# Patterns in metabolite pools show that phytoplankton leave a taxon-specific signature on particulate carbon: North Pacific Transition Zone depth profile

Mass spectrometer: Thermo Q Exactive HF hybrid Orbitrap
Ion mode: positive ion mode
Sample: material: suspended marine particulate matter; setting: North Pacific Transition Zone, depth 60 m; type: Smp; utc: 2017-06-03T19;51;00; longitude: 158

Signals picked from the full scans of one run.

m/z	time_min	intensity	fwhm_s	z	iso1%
134.118	16.54	3.3e4	41	-	-
207.017	16.54	3.1e4	53	-	-
187.127	16.56	4.1e4	110	-	-
232.119	16.56	4.0e4	145	-	-
101.108	16.57	4.5e4	108	-	-
222.149	16.57	3.3e4	35	-	-
138.091	16.59	3.2e4	300	-	-
134.071	16.59	3.2e4	35	-	-
63.064	16.60	1.6e5	412	-	-
353.207	16.60	3.7e4	171	-	-
180.113	16.60	3.4e4	33	-	-
189.113	16.62	3.6e4	45	-	-
128.071	16.62	3.4e4	105	-	-
97.065	16.62	3.2e4	16	-	-
141.001	16.63	3.7e4	115	-	-
450.948	16.65	4.0e4	60	-	-
164.611	16.66	3.7e4	50	-	-
223.116	16.66	3.6e4	6	-	-
169.097	16.68	4.0e4	27	-	-
228.123	16.68	3.3e4	17	-	-
183.160	16.68	3.1e4	50	-	-
227.505	16.71	3.7e4	37	-	-
181.108	16.72	3.5e4	58	-	-
168.596	16.74	1.2e5	22	-	-
313.143	16.75	5.1e4	123	-	-
168.077	16.77	3.4e4	134	-	-
144.102	16.78	3.5e4	67	-	-
122.096	16.80	3.3e4	16	-	-
124.076	16.81	3.5e4	189	-	-
117.102	16.81	3.4e4	31	-	-
342.995	16.81	3.2e4	27	-	-
99.056	16.83	2.5e5	48	-	-
475.962	16.83	4.5e4	76	-	-
126.077	16.83	3.8e4	59	-	-
341.994	16.84	6.3e4	98	-	-
142.098	16.86	3.4e4	105	-	-
256.263	16.87	3.9e4	127	-	-
167.154	16.87	3.6e4	74	-	-
115.059	16.92	6.7e4	35	-	-
213.094	16.97	4.0e4	7	-	-
143.030	16.97	3.8e4	8	-	-
142.048	16.97	3.3e4	10	-	-
96.064	16.98	9.1e4	204	-	-
185.034	17.00	4.1e4	13	-	-
282.970	17.03	6.6e4	105	-	-
153.102	17.03	3.4e4	66	-	-
190.108	17.03	3.2e4	56	-	-
99.056	17.06	2.2e5	45	-	-
181.048	17.06	4.2e4	43	-	-
456.884	17.06	3.7e4	39	-	-
155.107	17.07	3.2e4	115	-	-
125.082	17.09	1.7e5	271	-	-
275.091	17.09	1.2e5	170	-	-
115.060	17.09	3.7e4	15	-	-
234.918	17.10	9.0e4	87	-	-
161.063	17.10	5.6e4	22	-	-
140.025	17.10	4.0e4	398	-	-
97.065	17.10	3.4e4	33	-	-
223.005	17.10	3.1e4	5	-	-
473.964	17.12	9.1e4	125	-	-
134.071	17.12	3.1e4	76	-	-
442.869	17.13	8.2e4	43	-	-
187.999	17.13	3.4e4	48	-	-
111.056	17.15	2.4e5	16	-	-
164.611	17.22	3.3e4	78	-	-
401.247	17.25	3.2e4	19	-	-
130.086	17.27	1.9e5	26	-	-
356.938	17.27	5.1e4	16	-	-
99.044	17.27	3.9e4	22	-	-
192.888	17.28	5.5e4	52	-	-
111.039	17.28	3.2e4	55	-	-
171.066	17.30	6.8e4	7	-	-
180.054	17.30	4.5e4	87	-	-
322.847	17.30	4.2e4	38	-	-
277.110	17.30	3.8e4	21	-	-
150.102	17.30	3.6e4	137	-	-
115.050	17.30	3.2e4	69	-	-
115.059	17.33	6.0e4	8	-	-
324.846	17.33	5.7e4	55	-	-
127.062	17.33	3.3e4	18	-	-
444.867	17.34	7.1e4	45	-	-
95.049	17.34	4.1e4	14	-	-
326.844	17.36	3.4e4	41	-	-
179.074	17.39	7.4e4	15	-	-
95.049	17.39	3.7e4	19	-	-
165.102	17.39	3.4e4	179	-	-
458.883	17.44	3.6e4	35	-	-
96.056	17.44	3.3e4	86	-	-
101.071	17.45	2.3e5	42	-	-
145.979	17.45	1.1e5	518	-	-
153.091	17.45	4.0e4	146	-	-
99.092	17.45	3.5e4	88	-	-
103.956	17.47	2.4e5	568	-	-
227.505	17.47	3.8e4	52	-	-
647.884	17.47	3.2e4	43	-	-
126.077	17.47	3.2e4	27	-	-
166.086	17.48	3.3e4	17	-	-
165.064	17.56	2.1e5	110	-	-
115.059	17.57	6.3e4	5	-	-
111.039	17.59	3.1e4	8	-	-
